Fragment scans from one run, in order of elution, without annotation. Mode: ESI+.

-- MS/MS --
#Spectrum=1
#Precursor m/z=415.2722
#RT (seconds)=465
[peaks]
107.0831 23
127.0764 20
135.1121 21
147.1128 19
161.1305 28
187.1387 24
201.1558 19
217.1895 20
229.1928 19
247.1646 21
261.1786 30
339.2588 29
357.2719 100
415.2709 35

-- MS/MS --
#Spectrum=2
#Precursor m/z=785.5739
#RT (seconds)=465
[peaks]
150.1278 5
161.1335 7
215.1743 9
221.1485 5
233.1518 5
235.1599 6
321.2463 8
339.2637 17
340.2670 8
357.2707 100
358.2740 25
359.2766 5
375.2840 7
376.2780 5

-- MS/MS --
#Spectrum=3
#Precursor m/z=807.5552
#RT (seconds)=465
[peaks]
99.0397 6
109.0280 7
155.0708 6
157.0471 6
413.2591 16
414.2563 13
415.2713 100
416.2746 26
434.0712 8
460.1057 6
544.6212 6
587.6425 6
603.1531 6
653.0950 6

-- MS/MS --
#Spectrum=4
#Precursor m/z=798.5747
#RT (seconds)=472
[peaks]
135.1608 9
178.1197 9
294.1659 9
309.2489 12
310.2588 13
355.2572 26
373.2682 55
374.2666 37
391.2770 100
392.2805 20
408.2919 16
413.2558 79
531.1952 9
544.7216 10

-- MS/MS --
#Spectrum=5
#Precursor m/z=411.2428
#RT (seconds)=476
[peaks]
95.0496 4
97.0894 4
109.1010 4
161.1299 5
173.1304 6
214.8990 4
268.1811 4
308.1068 4
320.1300 3
357.2632 5
374.2601 4
395.2865 7
400.7224 4
411.2430 100

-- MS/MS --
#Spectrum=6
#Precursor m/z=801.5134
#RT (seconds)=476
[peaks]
155.0636 5
373.2651 3
411.2430 100
412.2459 30
413.2574 52
414.2644 15
415.2596 4
429.2516 4

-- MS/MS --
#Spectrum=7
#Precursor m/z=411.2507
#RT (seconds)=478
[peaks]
128.9729 7
146.1057 10
148.1478 8
150.1432 8
183.1181 11
217.0851 7
230.1723 8
309.1774 8
311.2631 8
375.0566 10
383.7203 8
395.2946 9
396.2182 8
411.2508 100

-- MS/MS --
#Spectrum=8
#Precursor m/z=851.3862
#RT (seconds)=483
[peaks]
111.0429 11
141.0545 8
156.0754 9
169.1211 9
187.0606 8
215.0917 12
223.0585 8
231.2095 8
437.1854 100
438.1860 41
439.2048 13
504.6703 8
606.1135 8
633.0524 9

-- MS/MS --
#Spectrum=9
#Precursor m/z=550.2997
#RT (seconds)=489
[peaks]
103.0632 4
154.0457 5
171.0947 4
471.3378 4
504.2665 6
514.2736 6
529.0884 6
532.2889 33
533.1104 4
533.2931 10
534.2873 4
548.1052 4
548.3381 6
550.2988 100

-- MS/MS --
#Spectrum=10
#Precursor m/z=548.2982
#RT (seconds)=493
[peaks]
159.1122 3
189.1636 3
254.0636 3
339.2702 3
423.0810 3
459.7675 3
510.0886 3
512.2693 3
527.7833 3
530.2888 8
531.2884 3
532.3064 9
536.2875 4
548.2974 100

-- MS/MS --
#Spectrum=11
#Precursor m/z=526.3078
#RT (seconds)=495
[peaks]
145.0984 30
147.1140 12
149.1296 16
199.1445 13
201.1597 13
213.1594 10
236.0861 9
309.2523 100
310.2551 21
319.2343 10
337.2455 26
339.2605 11
355.2565 36
492.3019 12

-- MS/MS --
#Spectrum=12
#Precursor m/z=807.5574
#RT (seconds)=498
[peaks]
357.2690 7
415.2731 100
416.2757 26
417.2792 4
433.2820 11
434.2861 4

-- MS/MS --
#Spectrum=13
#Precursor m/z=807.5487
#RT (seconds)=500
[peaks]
357.2661 7
415.2689 100
416.2722 25
417.2750 4
433.2777 12

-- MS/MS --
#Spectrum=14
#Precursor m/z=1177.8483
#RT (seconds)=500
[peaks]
339.2560 7
357.2677 100
358.2700 27
359.2729 3
375.2770 17
376.2799 4
785.5675 9
786.5712 4

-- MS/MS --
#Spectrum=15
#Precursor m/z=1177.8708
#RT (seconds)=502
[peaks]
339.2639 5
357.2748 100
358.2768 26
375.2845 20
376.2890 6
785.5833 9
786.5867 5

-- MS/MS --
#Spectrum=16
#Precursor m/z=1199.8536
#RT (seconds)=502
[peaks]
413.2604 8
415.2769 100
416.2794 26
417.2826 4
433.2855 10
434.2885 3
807.5633 13
808.5692 7

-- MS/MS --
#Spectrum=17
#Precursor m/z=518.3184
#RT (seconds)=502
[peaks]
104.1050 28
105.1071 3
124.9977 11
166.0648 4
184.0704 100
185.0764 8
357.2689 4
413.2267 4
431.2450 6
432.2499 4
449.2508 11
467.2630 6
500.3035 4
518.3137 16

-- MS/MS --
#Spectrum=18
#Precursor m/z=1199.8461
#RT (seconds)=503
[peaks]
413.2603 16
414.2603 4
415.2747 100
416.2769 23
417.2768 4
433.2837 13
434.2880 3
807.5597 11
808.5648 6
809.5712 3

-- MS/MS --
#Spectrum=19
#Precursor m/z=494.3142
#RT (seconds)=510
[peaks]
104.1049 16
124.9953 10
126.0279 10
130.0811 8
159.1118 12
165.0866 9
184.0695 100
185.0756 19
219.1417 8
235.1212 9
321.2152 8
358.0461 8
449.2535 8
476.3063 17

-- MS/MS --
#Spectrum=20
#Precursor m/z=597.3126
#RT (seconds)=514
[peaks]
95.0876 7
98.9844 8
123.1186 8
127.0432 7
149.1362 8
155.0135 41
161.1342 7
261.0422 13
263.2438 13
335.0771 9
337.2791 100
338.2823 38
407.2783 6
479.3410 10

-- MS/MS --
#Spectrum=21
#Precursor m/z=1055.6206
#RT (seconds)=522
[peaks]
339.2563 9
492.2934 100
493.2964 36
494.2992 7
510.3022 42
511.3060 13
528.3132 36
529.3153 11

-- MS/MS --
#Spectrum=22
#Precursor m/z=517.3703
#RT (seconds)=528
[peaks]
104.1063 19
124.9993 5
184.0728 100
502.3271 4

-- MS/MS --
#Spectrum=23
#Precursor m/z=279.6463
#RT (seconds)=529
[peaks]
104.1064 18
112.9902 24
118.9214 23
121.0200 19
124.9998 43
136.9292 41
149.0237 16
154.9426 20
162.9451 37
180.9560 23
184.0727 100
198.9683 17
216.9771 14
228.9738 19

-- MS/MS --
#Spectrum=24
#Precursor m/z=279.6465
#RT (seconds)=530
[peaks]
97.9672 25
104.1066 54
112.9907 35
136.9304 38
149.0217 34
162.9454 35
172.9525 22
180.9554 22
184.0748 100
192.9591 21
198.9680 29
210.9689 23
240.1010 36
249.1545 29

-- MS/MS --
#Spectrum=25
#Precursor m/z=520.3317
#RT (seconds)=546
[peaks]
104.1064 25
146.9781 22
148.0349 10
184.0704 100
190.0440 11
302.0978 9
313.2635 9
337.2693 13
459.2410 78
460.2400 18
461.2479 13
462.2463 11
478.3253 10
520.3276 19

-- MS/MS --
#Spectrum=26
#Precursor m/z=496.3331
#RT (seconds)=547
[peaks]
104.1052 18
124.9975 8
184.0706 100
185.0735 5
258.1055 3
313.2682 4
478.3199 5
496.3321 13

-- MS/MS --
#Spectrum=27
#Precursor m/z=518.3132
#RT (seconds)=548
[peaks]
104.1050 31
125.0023 5
146.9788 24
176.9891 6
181.0244 5
184.0692 17
313.2661 33
314.2736 7
459.2405 100
459.3225 8
460.2408 22
478.3214 6
479.2472 6
518.3131 10

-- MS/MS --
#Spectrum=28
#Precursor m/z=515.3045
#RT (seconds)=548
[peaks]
95.0809 15
104.1044 56
105.1066 8
146.9788 24
162.9426 9
184.0735 15
302.0944 7
313.2678 40
314.2709 13
459.2402 100
460.2433 19
478.3180 15
479.3247 9
485.7675 9

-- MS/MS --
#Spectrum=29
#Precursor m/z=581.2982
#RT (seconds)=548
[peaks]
98.9784 18
111.0911 20
135.1133 26
155.0071 100
247.2438 17
265.2462 32
317.0633 19
332.1924 15
339.2830 41
365.1158 16
367.6917 15
400.7477 16
421.7062 17
479.2563 19

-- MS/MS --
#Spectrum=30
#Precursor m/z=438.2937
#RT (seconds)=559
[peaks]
97.1000 3
155.0079 11
159.1183 4
192.0204 4
255.1143 4
266.2807 100
267.2833 13
284.2902 36
285.2971 10
321.2077 4
331.0575 3
364.2585 15
420.2790 13
438.2960 17

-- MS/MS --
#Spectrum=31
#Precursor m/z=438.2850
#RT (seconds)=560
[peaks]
135.1130 8
137.0934 5
142.0204 5
155.0060 8
155.0634 8
229.1440 5
266.2761 100
267.2809 23
284.2850 31
285.2881 10
353.1848 5
364.2511 11
420.2760 11
438.2866 14

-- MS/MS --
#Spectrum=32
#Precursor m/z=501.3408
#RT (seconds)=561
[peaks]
110.0738 9
136.9142 13
151.0245 8
157.1018 10
159.1161 10
179.1005 9
187.0747 8
231.1630 9
293.2012 9
320.0912 10
425.3334 9
459.2286 25
499.3722 13
501.3376 100

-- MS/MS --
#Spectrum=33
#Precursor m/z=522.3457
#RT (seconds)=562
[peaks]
104.1051 19
124.9974 6
184.0701 100
185.0732 7
258.1045 3
339.2820 4
504.3332 5
522.3455 16

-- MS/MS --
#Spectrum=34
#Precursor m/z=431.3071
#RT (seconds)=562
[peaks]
121.0978 10
145.0971 12
147.1126 14
157.0969 25
159.1140 9
161.1283 15
175.1083 15
253.1894 73
254.1935 19
255.2035 10
271.2003 100
272.2034 21
273.2142 9
413.2954 22

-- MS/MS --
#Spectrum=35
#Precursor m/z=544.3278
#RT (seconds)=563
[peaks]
104.1053 46
105.1094 9
146.9787 30
184.0682 8
308.9377 6
339.2155 6
339.2828 17
475.2007 5
476.1928 5
485.2546 100
486.2572 46
487.2590 10
510.0807 6
544.3253 42

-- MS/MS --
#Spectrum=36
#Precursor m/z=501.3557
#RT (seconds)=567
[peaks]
137.0807 9
151.0725 9
177.1651 8
195.0028 11
286.7918 8
290.1544 8
302.2574 10
318.9947 8
339.2128 9
350.1231 9
385.1112 8
459.2433 11
499.3466 9
501.3542 100

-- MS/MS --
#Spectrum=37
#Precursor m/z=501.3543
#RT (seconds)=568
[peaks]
145.1029 12
213.1577 8
218.0083 12
232.1448 9
248.0134 9
335.1815 8
339.2941 15
362.2208 9
440.2231 8
459.2479 10
498.3701 9
499.3323 13
499.3749 17
501.3536 100

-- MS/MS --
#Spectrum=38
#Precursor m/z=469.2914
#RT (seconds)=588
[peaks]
98.9838 42
133.0980 12
134.1020 18
155.0104 100
161.1397 11
173.0246 15
191.1418 15
197.1267 13
215.1397 14
217.1626 13
229.0456 18
235.1598 17
307.2440 12
317.2090 14

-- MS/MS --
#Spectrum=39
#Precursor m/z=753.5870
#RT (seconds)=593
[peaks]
149.1284 19
163.1435 12
177.1591 11
191.1750 10
195.1338 16
205.1888 7
209.1472 11
223.1658 9
249.1785 13
263.1949 9
323.2664 17
341.2749 16
359.2865 100
360.2902 24

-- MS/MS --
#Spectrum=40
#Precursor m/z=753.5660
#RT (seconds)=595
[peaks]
135.1103 11
149.1264 10
151.1046 7
163.1407 12
177.1548 10
195.1288 14
203.1714 8
209.1439 7
249.1731 11
263.1866 7
323.2580 11
341.2659 24
359.2756 100
360.2813 26

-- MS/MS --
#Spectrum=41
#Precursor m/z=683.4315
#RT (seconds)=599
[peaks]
240.1106 8
265.1377 8
280.1155 8
343.0956 7
384.2146 8
401.1551 12
411.2264 8
436.7887 8
438.0733 8
479.2280 8
579.2188 8
602.6043 8
680.4688 8
683.4312 100

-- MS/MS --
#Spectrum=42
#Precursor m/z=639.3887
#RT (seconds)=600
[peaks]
134.9977 7
166.0939 8
271.0738 7
287.1313 10
301.1317 10
354.1836 8
379.1486 7
424.1254 8
457.0598 7
514.0993 8
553.2870 8
587.7840 9
598.3755 8
639.3917 100

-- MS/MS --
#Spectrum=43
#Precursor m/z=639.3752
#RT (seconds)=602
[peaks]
120.0827 7
121.0976 7
156.0634 8
323.1189 8
335.1484 8
343.2128 7
379.0717 9
403.7250 8
447.0605 8
539.3005 7
568.2758 11
586.8335 9
617.8524 8
639.3763 100

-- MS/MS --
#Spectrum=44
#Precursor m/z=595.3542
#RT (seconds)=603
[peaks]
156.0728 8
165.1128 7
248.1965 7
289.1164 7
297.2278 7
301.1271 38
319.2073 57
320.2126 16
339.1521 12
427.1108 7
439.2471 8
484.2322 7
568.3231 8
595.3523 100

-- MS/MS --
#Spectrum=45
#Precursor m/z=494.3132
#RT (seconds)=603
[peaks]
98.9824 27
135.1145 20
147.1108 13
155.0058 100
159.1081 16
213.1604 14
218.0713 16
218.1981 14
229.0397 18
236.0836 20
245.1808 15
304.1499 16
452.3552 13
494.3153 31

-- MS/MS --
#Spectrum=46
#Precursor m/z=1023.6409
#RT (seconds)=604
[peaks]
323.2634 5
330.1645 3
341.2735 24
342.2791 5
494.3123 100
495.3150 34
496.3203 6
512.3226 67
513.3263 28
514.3264 3

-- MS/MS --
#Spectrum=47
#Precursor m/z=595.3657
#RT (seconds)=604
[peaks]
95.0779 7
119.8825 8
180.1771 8
191.1395 7
205.0770 10
301.1330 32
301.1751 7
302.1341 9
311.1506 7
319.2168 51
320.2188 9
494.3145 8
562.6903 7
595.3668 100

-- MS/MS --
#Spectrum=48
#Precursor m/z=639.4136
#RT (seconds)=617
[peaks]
321.1707 27
323.2208 5
337.1582 6
339.1818 91
340.1867 18
343.1780 7
355.1766 9
357.1892 100
358.1924 27
358.2570 6
359.1959 5
375.1970 41
376.2016 14
639.4129 20

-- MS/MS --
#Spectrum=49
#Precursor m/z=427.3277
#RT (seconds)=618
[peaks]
109.0936 84
121.0922 60
133.0920 95
135.1079 61
147.1073 57
159.1049 70
161.1207 79
175.1370 80
177.1498 100
189.1523 52
201.1517 60
219.1580 74
339.1974 69
357.2088 53

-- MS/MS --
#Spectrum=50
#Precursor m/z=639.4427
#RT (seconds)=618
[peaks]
283.2405 7
321.1883 21
323.2304 12
337.2096 8
339.1979 100
340.2027 31
341.1897 7
355.1839 13
356.1936 7
357.2068 96
358.2101 27
375.2161 41
377.2232 7
639.4440 14

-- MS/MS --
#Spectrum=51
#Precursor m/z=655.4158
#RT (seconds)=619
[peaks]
184.9970 7
299.0960 6
335.1511 18
336.1513 5
337.1586 84
338.1613 17
339.1644 12
353.1747 6
354.1663 6
355.1683 100
356.1710 23
357.1742 9
373.1790 7
655.4215 8

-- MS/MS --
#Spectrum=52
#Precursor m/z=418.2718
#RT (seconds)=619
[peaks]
97.0589 11
108.0380 23
136.0303 60
137.0520 100
138.0540 26
152.0248 31
154.0409 16
207.0881 15
302.1571 10
321.1838 10
339.2023 20
357.2569 11
400.2599 24
418.2738 23

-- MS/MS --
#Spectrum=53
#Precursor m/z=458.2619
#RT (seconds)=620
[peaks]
109.0990 8
149.1193 8
150.8567 8
157.0941 7
165.0813 100
179.0983 7
321.2535 9
339.1980 22
355.1693 11
357.2161 14
440.2518 12
441.2675 8
450.8974 10
458.2611 85

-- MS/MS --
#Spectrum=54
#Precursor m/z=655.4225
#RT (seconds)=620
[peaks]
177.0120 6
188.9884 6
335.1487 15
337.1628 71
338.1644 21
339.1631 11
340.1679 6
353.1720 17
354.1765 9
355.1718 100
355.2298 8
356.1737 22
373.1740 7
655.4186 6

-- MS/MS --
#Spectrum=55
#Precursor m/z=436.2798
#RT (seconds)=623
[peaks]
136.0309 67
152.0242 30
154.0405 20
180.0182 13
204.0535 13
232.0822 17
236.0780 15
246.0973 12
260.1101 14
306.1531 12
355.1709 11
400.2614 30
418.2699 100
419.2745 32

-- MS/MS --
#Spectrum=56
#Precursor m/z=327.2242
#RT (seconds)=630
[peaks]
105.0293 9
126.0309 10
152.0372 9
186.2152 17
208.1067 8
209.1259 9
224.9989 8
227.1447 9
254.0760 8
257.1839 9
271.0945 9
287.8293 8
300.0735 10
327.2233 100

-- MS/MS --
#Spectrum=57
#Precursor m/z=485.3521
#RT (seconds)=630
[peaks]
163.1141 11
168.1123 11
181.0128 11
195.1697 14
204.1570 11
250.9647 11
295.2449 14
321.2181 13
333.1353 13
337.7186 11
385.1814 14
406.3574 11
437.1820 13
485.3522 100

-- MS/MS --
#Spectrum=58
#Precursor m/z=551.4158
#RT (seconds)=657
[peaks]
131.0063 50
149.0179 25
197.1264 37
206.1314 22
263.2474 26
319.2054 56
335.1710 20
337.2167 99
337.2872 18
338.2210 27
355.2238 27
374.2722 100
374.7695 36
375.2771 22

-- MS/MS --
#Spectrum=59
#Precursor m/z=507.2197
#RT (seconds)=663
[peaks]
105.0034 15
135.1226 12
173.8206 11
183.9541 13
241.9328 12
319.1948 47
335.1682 14
337.2012 100
345.9748 12
355.2112 16
393.2208 14
465.3306 18
466.3279 11
470.0139 11

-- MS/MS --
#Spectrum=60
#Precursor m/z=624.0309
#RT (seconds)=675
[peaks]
331.9532 3
393.9697 7
415.9702 4
455.9886 4
475.9952 6
477.9900 6
540.0045 20
558.0159 8
622.0306 100
624.0322 5

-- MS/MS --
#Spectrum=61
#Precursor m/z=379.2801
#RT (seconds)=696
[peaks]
94.0578 11
108.0440 15
109.0453 11
109.0968 11
110.0581 21
136.0390 100
137.0435 32
138.0572 12
154.0495 13
266.9568 11
334.2618 13
339.2079 11
360.2503 24
361.2532 14

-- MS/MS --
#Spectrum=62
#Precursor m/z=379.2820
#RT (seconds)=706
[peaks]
88.9642 13
108.0416 12
121.0814 12
131.0057 21
136.0383 32
154.1297 11
196.1261 11
236.0135 13
261.0530 11
301.1495 12
313.1480 13
313.1959 16
340.2045 11
379.2783 100

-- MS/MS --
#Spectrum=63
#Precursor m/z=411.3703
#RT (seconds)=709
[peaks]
109.1025 89
119.0878 100
133.1030 62
135.1202 84
147.1196 78
149.1364 64
161.1360 98
175.1508 91
177.1674 66
187.1525 72
189.1658 74
201.1663 66
203.1835 95
411.3697 58

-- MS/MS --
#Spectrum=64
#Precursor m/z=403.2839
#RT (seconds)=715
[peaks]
131.9677 11
133.0641 32
161.0994 11
171.1371 100
172.1387 17
201.9818 12
227.1451 13
229.9397 11
245.1860 23
273.1475 23
337.1530 17
337.1995 11
342.8607 11
403.2819 38

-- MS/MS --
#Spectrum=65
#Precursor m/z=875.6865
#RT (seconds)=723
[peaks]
292.0879 12
449.3390 100
450.3427 47
457.2973 12
464.2993 12
466.0742 11
467.3480 83
468.3527 31
469.3456 14
485.3587 16
594.4105 10
605.6927 10
678.1290 12
736.2849 12

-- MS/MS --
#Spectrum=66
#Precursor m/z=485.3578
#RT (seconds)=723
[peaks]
133.1035 5
175.1467 9
186.0401 6
189.1605 5
223.1660 5
233.1879 6
294.1502 6
319.2898 5
351.2544 5
367.3045 5
399.7633 5
409.3468 17
449.2440 6
485.3576 100

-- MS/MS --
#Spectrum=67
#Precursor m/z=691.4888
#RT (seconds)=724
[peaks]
140.0608 11
163.0338 11
239.1149 11
333.1953 13
339.2492 12
345.2395 14
348.8350 12
352.2642 12
360.1520 11
369.8661 12
613.3828 11
630.9588 15
658.1631 11
691.4874 100

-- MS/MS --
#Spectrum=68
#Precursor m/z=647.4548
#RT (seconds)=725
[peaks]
164.9163 9
166.0835 10
244.0888 8
255.0917 9
274.9041 9
321.2297 9
327.2191 9
337.1969 12
341.1137 9
405.2212 10
517.4146 8
551.6101 8
602.5861 9
647.4537 100

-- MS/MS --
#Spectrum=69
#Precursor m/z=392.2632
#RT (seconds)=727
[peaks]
108.0395 26
136.0335 100
137.0367 30
154.9418 11
155.0110 10
164.0332 15
164.9226 10
176.9743 10
229.1147 11
286.1656 10
290.1627 13
309.0224 11
374.2504 33
392.2635 62

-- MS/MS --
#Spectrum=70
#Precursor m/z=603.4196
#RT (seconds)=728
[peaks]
98.9788 11
171.0227 9
217.0329 9
260.9628 11
285.1342 10
285.1745 11
325.2509 9
327.2177 18
328.2216 16
349.1847 11
512.1890 15
515.7173 10
543.0688 10
603.4221 100

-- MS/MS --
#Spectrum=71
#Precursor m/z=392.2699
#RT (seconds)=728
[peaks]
108.0418 23
110.0570 7
136.0349 100
137.0405 15
138.0416 7
154.0443 8
158.9866 6
220.0873 10
234.1046 6
239.2332 8
348.2804 7
374.2618 13
375.2605 10
392.2709 50

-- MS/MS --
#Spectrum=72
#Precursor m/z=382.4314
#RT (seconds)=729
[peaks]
105.0670 11
107.0792 9
109.1005 11
132.0810 10
133.0995 10
175.0388 11
203.1793 9
214.2466 23
249.2116 12
257.0798 10
277.1101 9
308.0459 10
355.2369 14
382.4329 100

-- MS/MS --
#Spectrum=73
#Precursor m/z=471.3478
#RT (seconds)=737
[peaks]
133.0957 12
140.0637 21
151.1505 10
157.0923 10
188.0371 10
202.1582 12
235.1632 12
239.2255 11
257.0895 13
285.0546 11
332.1676 10
365.9787 10
451.1643 12
471.3472 100

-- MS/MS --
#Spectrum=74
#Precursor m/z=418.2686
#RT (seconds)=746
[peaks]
108.0376 19
134.0146 15
135.1090 10
136.0302 100
152.0239 24
154.0400 24
180.0175 18
218.0655 10
232.0817 16
246.0969 11
260.1125 11
292.1328 13
400.2589 13
418.2692 40

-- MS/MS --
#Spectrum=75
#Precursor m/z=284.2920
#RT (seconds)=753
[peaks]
100.0782 17
111.0816 19
115.9626 22
133.1105 15
135.1165 16
139.1141 17
145.0959 16
149.1310 27
171.1123 23
192.8760 22
243.1768 23
247.2405 23
272.0218 18
284.2904 100

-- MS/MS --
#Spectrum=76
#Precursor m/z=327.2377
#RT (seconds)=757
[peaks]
90.0291 9
99.1001 9
117.9620 14
123.1217 10
189.0096 8
201.1801 8
203.1274 10
211.0998 9
232.8791 8
257.0739 8
263.9008 8
283.2230 8
301.2787 9
327.2378 100

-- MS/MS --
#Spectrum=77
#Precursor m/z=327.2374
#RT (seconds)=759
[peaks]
119.1047 8
124.0889 9
148.0916 10
178.0826 8
186.2216 13
197.0960 8
230.8754 10
233.9053 8
243.2264 9
258.8906 9
307.2215 8
323.1787 8
325.2515 8
327.2376 100

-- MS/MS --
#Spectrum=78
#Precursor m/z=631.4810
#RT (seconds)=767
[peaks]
128.9264 12
170.0337 12
185.8816 12
214.0166 12
275.2488 16
301.1424 21
351.2532 12
352.0779 13
352.2457 15
374.7659 12
457.7518 12
544.5398 12
622.3900 13
631.4770 100

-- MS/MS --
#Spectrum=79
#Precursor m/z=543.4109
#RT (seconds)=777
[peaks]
113.0752 13
114.1048 12
136.0401 12
312.2411 11
325.2108 11
352.1882 12
412.0905 12
453.7171 11
473.1819 12
481.0928 11
493.3734 11
499.3741 13
503.4333 11
543.4100 100

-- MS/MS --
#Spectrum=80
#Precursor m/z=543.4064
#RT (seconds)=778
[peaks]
71.0607 12
156.9769 10
185.8835 10
190.9888 10
236.0351 10
291.2219 10
362.9769 11
366.1802 11
368.0158 10
401.0700 10
446.1459 13
492.0754 10
528.0892 14
543.4071 100

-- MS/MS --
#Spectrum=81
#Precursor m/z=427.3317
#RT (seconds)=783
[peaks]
61.0359 9
95.0804 13
107.0835 8
137.0895 19
142.8367 9
149.0169 10
153.0868 9
157.0246 8
165.0806 100
198.0269 9
240.1873 10
311.1245 9
327.2132 10
337.1501 12

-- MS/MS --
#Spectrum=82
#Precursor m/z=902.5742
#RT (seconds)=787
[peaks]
216.1658 7
225.1562 7
285.7976 6
339.2509 20
340.2573 14
357.2577 11
368.1678 7
492.2878 100
493.2954 40
494.2987 7
510.2900 9
511.3003 7
867.5668 9
884.5731 8

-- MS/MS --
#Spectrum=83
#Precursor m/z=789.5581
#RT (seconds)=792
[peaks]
129.1008 4
144.9323 4
260.1978 4
358.2427 5
359.2770 4
386.7455 4
397.2652 9
407.3036 4
415.2758 14
420.9635 4
577.2610 4
684.3975 4
787.5532 5
789.5588 100

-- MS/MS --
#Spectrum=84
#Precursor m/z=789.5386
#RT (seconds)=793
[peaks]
117.0803 5
174.0188 5
177.1055 6
195.1167 6
195.1402 6
279.0706 5
283.1030 5
284.2278 5
302.8680 5
327.2140 6
360.2726 6
397.2566 8
781.0043 5
789.5391 100

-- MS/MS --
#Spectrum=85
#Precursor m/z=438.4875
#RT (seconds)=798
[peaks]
140.0524 9
145.0118 12
152.0927 7
174.9831 11
178.1562 9
179.2216 8
185.0415 8
215.1313 8
215.9864 8
221.2086 8
317.1547 9
355.1727 8
383.2553 8
438.4854 100

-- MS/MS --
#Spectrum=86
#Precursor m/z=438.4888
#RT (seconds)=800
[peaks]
100.9533 10
113.0974 11
124.1108 9
140.0666 16
151.9836 9
158.9901 10
173.0581 11
179.0555 9
240.2660 9
270.3131 14
300.1176 9
307.0511 13
349.1550 10
438.4903 100

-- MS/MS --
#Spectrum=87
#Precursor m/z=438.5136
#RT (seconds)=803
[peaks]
111.0766 11
143.0095 11
149.0260 36
149.0464 11
187.0274 11
189.1647 13
195.0331 11
196.0612 12
214.2576 12
270.3269 16
300.8257 12
395.2377 15
421.1842 11
438.5128 100

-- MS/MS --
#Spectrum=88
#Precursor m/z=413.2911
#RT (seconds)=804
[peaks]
171.0154 31
172.1266 11
178.0381 8
187.0098 8
189.0264 18
190.0376 8
193.1071 10
214.0648 13
222.2482 9
264.9147 8
301.1578 58
302.1610 12
410.4964 18
413.2923 100

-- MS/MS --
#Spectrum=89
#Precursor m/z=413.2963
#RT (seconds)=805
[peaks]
90.9825 8
97.0709 7
171.0164 21
173.1514 8
189.0282 26
217.1449 8
219.1855 8
231.1818 7
262.0880 7
301.1629 73
302.1641 15
347.1723 7
410.4974 9
413.2953 100

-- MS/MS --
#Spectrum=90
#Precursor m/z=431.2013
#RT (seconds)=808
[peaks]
119.0712 6
131.9774 8
162.8921 6
164.0812 6
169.0637 6
184.8993 9
191.1162 12
313.1574 6
373.2928 7
374.8383 6
385.3521 6
415.1741 7
416.1818 7
431.2006 100

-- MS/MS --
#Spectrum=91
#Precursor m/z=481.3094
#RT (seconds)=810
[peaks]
133.0756 12
140.0744 12
157.0966 12
179.1900 12
190.0383 10
213.1495 11
223.1088 10
225.0890 10
229.0639 12
315.1723 12
315.2111 10
316.2531 10
478.3607 13
481.3106 100

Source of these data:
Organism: Homo sapiens
Acquired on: maXis
Preparation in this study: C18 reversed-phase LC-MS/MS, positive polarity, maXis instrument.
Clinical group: inflammatory bowel disease
Method: C18 LC-MS/MS, positive mode, maXis
Material: stool
Title: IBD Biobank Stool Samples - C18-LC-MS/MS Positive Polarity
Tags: Human, IBD, Stool
